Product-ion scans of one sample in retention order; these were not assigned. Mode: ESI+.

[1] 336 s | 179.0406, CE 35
# Ion m/z	Abundance
88.0506	35
101.9485	52
115.9642	94
120.0809	100

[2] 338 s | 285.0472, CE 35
# Ion m/z	Abundance
58.1019	52
63.9156	56
127.5091	52
149.6085	61
149.6188	70
149.6296	66
149.6402	70
178.2863	100
194.4457	62
217.7722	58
242.3309	52

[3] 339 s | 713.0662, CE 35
# Ion m/z	Abundance
88.0637	5
177.0439	66
179.0409	75
181.0380	15
230.0471	5
232.0444	7
234.0417	3
283.0504	37
285.0475	100
287.0445	55
288.0055	3
289.0417	7
336.0537	10
338.0509	33
339.0492	9
340.0476	28
342.0446	6
389.0569	3
391.0539	5
393.0512	7
444.0569	3
446.0555	3

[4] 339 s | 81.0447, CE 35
# Ion m/z	Abundance
54.0338	100
62.0887	42
79.0544	50
81.0446	57

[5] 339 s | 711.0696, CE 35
# Ion m/z	Abundance
88.0637	2
177.0437	100
179.0408	68
181.0378	7
230.0469	3
232.0443	2
283.0503	44
285.0473	65
287.0442	15
336.0536	22
337.0521	4
338.0505	46
339.0485	2
340.0474	16

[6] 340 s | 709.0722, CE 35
# Ion m/z	Abundance
88.0641	7
95.9187	3
118.9426	3
177.0452	85
179.0424	22
184.0750	3
230.0487	9
232.0465	4
260.8438	3
276.1660	3
283.0528	100
285.0497	60
288.1747	3
336.0565	29
337.0556	4
338.0536	26
391.0559	5
486.5336	3
520.9304	3

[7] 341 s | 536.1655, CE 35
# Ion m/z	Abundance
73.0467	11
91.0572	5
149.0450	28
167.0554	18
221.0846	5
223.0636	4
225.0434	7
239.0951	6
265.0207	2
281.0515	33
283.0309	6
299.0623	100
326.9659	2
341.0194	2
344.9771	16
359.0292	10
415.0375	17
503.1085	27
519.1399	9
536.1658	5

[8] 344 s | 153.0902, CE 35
# Ion m/z	Abundance
59.0603	100

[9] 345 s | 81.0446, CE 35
# Ion m/z	Abundance
51.0411	33
53.0387	37
54.0338	100
60.9958	34
62.0886	50
66.0767	34
68.0909	34
79.0542	52
81.0448	39

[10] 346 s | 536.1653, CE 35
# Ion m/z	Abundance
73.0467	12
91.0573	6
149.0450	32
167.0554	20
221.0847	6
223.0639	5
225.0433	7
239.0953	6
281.0515	38
283.0309	8
299.0623	100
341.0180	2
344.9772	19
359.0292	9
415.0377	21
503.1084	27
519.1400	8
536.1653	6

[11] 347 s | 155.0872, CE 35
# Ion m/z	Abundance
59.0604	100
87.0441	3

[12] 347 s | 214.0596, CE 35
# Ion m/z	Abundance
114.9800	18
117.9377	4
123.0805	4
132.0067	49
132.9907	100
149.9768	4
156.0070	18
173.0333	35

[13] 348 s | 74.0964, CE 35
# Ion m/z	Abundance
56.0495	2
74.0964	100

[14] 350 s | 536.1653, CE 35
# Ion m/z	Abundance
73.0467	11
91.0573	6
149.0450	29
167.0555	17
221.0844	7
223.0639	4
225.0432	7
239.0954	7
265.0197	2
281.0515	40
283.0311	7
299.0623	100
341.0188	2
344.9771	25
359.0291	10
415.0378	25
503.1088	28
519.1396	9
536.1666	4

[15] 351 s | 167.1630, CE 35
# Ion m/z	Abundance
94.0731	4
104.0576	21
121.0842	100
121.1576	11
167.1632	19

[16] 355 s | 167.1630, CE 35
# Ion m/z	Abundance
94.0732	3
104.0576	20
121.0842	100
121.1576	4
132.0526	2
167.1632	8

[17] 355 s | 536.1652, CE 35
# Ion m/z	Abundance
73.0467	10
91.0572	7
149.0449	28
167.0554	19
221.0844	5
223.0635	5
225.0435	6
239.0954	8
281.0515	32
283.0316	7
299.0623	100
344.9771	24
359.0288	8
415.0375	21
503.1088	28
519.1401	8
536.1669	5

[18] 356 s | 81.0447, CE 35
# Ion m/z	Abundance
54.0338	100
54.0616	31
62.0887	34
79.0542	52
81.0447	50

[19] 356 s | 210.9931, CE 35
# Ion m/z	Abundance
52.9904	19
53.9708	24
119.9574	46
134.9727	52
135.9570	34
150.9388	22
151.1233	100
193.1341	84

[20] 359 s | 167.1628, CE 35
# Ion m/z	Abundance
94.0732	3
104.0576	19
121.0842	100
132.0525	2

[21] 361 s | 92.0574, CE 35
# Ion m/z	Abundance
50.7124	5
56.1966	4
65.0385	7
66.0418	17
67.2538	4
92.0574	100

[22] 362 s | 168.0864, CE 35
# Ion m/z	Abundance
95.0765	2
104.0575	4
105.0609	18
121.0842	16
122.0875	100
133.0558	3

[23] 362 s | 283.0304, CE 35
# Ion m/z	Abundance
57.9347	49
78.0748	52
89.9742	46
103.0679	47
121.0844	52
168.0036	100
175.8734	57
177.0042	69

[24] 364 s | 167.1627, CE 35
# Ion m/z	Abundance
94.0732	3
104.0576	20
121.0843	100
132.0526	2
167.1633	3

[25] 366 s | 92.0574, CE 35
# Ion m/z	Abundance
51.0185	6
65.0387	5
66.0419	15
92.0576	100

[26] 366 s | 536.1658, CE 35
# Ion m/z	Abundance
73.0467	11
91.0573	9
149.0450	24
167.0555	18
221.0844	5
223.0639	4
225.0433	6
239.0956	7
265.0200	3
281.0516	39
283.0312	7
297.0826	3
299.0623	100
326.9659	2
341.0173	2
344.9770	21
359.0292	12
415.0378	23
503.1086	29
503.1470	2
519.1406	9
536.1661	5

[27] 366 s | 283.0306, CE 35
# Ion m/z	Abundance
104.8941	68
105.0084	66
151.0495	93
168.0038	100
177.0039	96
195.0147	81

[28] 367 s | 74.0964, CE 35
# Ion m/z	Abundance
56.0496	1
74.0965	100

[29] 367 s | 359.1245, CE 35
# Ion m/z	Abundance
221.0898	2
222.0739	3
239.1003	2
341.1141	4
359.1249	100

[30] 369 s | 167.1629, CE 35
# Ion m/z	Abundance
94.0732	3
104.0576	19
121.0843	100
121.1576	7
132.0526	2
167.1633	14

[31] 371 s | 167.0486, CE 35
# Ion m/z	Abundance
94.0732	3
104.0577	19
121.0843	100
121.1577	13
126.1366	2
132.0526	2

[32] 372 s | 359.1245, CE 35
# Ion m/z	Abundance
62.9817	1
67.9162	1
80.9476	1
157.1126	1
184.8891	1
204.0635	1
221.0894	2
222.0739	4
239.1006	3
341.1142	4
359.1250	100

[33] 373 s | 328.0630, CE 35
# Ion m/z	Abundance
72.0807	4
85.0662	3
98.9841	8
127.9371	4
162.0912	10
164.1072	5
184.8891	6
193.2049	5
196.0207	100
287.0401	7
328.0635	61

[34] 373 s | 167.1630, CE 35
# Ion m/z	Abundance
94.0732	3
104.0576	21
108.0525	2
121.0843	100
121.1576	11
132.0526	2
167.1633	25

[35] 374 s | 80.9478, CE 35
# Ion m/z	Abundance
53.0386	94
62.0887	83
79.0542	48
80.9479	100

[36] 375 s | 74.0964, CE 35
# Ion m/z	Abundance
56.0495	1
74.0965	100

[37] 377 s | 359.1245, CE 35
# Ion m/z	Abundance
189.0050	2
221.0897	1
222.0739	3
239.1008	2
341.1143	4
359.1251	100

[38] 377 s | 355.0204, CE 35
# Ion m/z	Abundance
189.0051	100
355.0208	81

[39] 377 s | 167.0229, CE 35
# Ion m/z	Abundance
62.9817	6
94.0732	4
104.0576	21
121.0842	100
121.1576	5
132.0525	2
167.0230	4

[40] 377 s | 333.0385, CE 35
# Ion m/z	Abundance
62.9818	3
167.0230	3
189.0052	100
228.9979	30
333.0392	18

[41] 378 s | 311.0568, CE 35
# Ion m/z	Abundance
189.0051	100

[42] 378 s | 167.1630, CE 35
# Ion m/z	Abundance
62.9817	7
94.0732	3
104.0576	20
108.0525	2
121.0842	100
121.1577	4
132.0525	2
167.1633	7

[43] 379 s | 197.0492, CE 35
# Ion m/z	Abundance
62.9817	5
80.9476	2
134.0455	3
137.1073	8
155.9741	3
179.0391	6
179.1183	6
197.0496	100

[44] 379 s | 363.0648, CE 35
# Ion m/z	Abundance
62.9817	6
167.0231	38
189.0052	100
197.0497	4
219.0316	96
259.0242	17
363.0661	58

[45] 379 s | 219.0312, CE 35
# Ion m/z	Abundance
56.0639	2
79.7270	3
84.3895	2
121.7595	3
178.2837	11
215.7644	2
219.0315	100

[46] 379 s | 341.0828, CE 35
# Ion m/z	Abundance
189.0052	100
219.0316	62

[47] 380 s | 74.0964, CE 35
# Ion m/z	Abundance
53.0134	1
74.0964	100

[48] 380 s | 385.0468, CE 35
# Ion m/z	Abundance
189.0052	100
215.0486	3
219.0315	14
385.0474	65

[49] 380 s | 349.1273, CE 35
# Ion m/z	Abundance
197.0495	100

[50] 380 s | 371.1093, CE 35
# Ion m/z	Abundance
219.0316	100

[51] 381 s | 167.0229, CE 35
# Ion m/z	Abundance
62.9817	5
79.0542	2
94.0732	3
104.0576	20
121.0842	100
132.0525	2
167.0230	3

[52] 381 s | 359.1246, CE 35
# Ion m/z	Abundance
219.0314	8
221.0898	2
222.0739	3
239.1006	2
341.1142	4
359.1251	100

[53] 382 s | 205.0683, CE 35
# Ion m/z	Abundance
53.0069	5
146.8899	4
163.1641	5
163.9686	5
205.0686	100

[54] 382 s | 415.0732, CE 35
# Ion m/z	Abundance
189.0054	2
219.0315	100
344.9773	3
350.9474	2
355.0211	4
374.9469	3
392.9585	2
415.0738	68

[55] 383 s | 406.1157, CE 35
# Ion m/z	Abundance
192.0634	17
197.0494	15
214.0454	5
219.0315	100
365.0929	2
388.1056	2
406.1175	2

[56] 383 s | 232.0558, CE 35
# Ion m/z	Abundance
62.9817	46
95.8653	4
100.0070	5
179.9433	4
189.9478	4
196.0346	7
209.0428	5
214.0453	100

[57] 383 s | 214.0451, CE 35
# Ion m/z	Abundance
62.9817	96
145.1148	12
163.8713	13
183.8589	11
196.0347	22
196.0798	31
214.0452	100

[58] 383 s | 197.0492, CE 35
# Ion m/z	Abundance
54.0341	2
62.9818	5
65.0836	2
80.9478	3
132.9586	2
134.0454	4
137.1075	5
150.9691	3
155.9744	3
179.0388	8
179.1181	5
197.0495	100

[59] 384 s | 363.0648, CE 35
# Ion m/z	Abundance
62.9815	7
104.9923	5
167.0228	39
189.0051	100
197.0496	4
219.0315	93
235.9581	2
259.0243	20
260.2925	2
305.0863	4
326.0221	3
363.0660	76

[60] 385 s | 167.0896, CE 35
# Ion m/z	Abundance
62.9817	3
79.0542	2
94.0731	3
104.0576	20
121.0842	100
126.0220	2
132.0526	2
167.0898	2

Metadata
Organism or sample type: Homo sapiens
Instrument: Thermo Orbitrap Fusion Lumos Tribrid
Study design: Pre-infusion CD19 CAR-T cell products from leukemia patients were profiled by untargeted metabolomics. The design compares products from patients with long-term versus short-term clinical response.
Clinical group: leukemia
Material: pre-infusion CD19 CAR-T cells
Method: HILIC positive mode
This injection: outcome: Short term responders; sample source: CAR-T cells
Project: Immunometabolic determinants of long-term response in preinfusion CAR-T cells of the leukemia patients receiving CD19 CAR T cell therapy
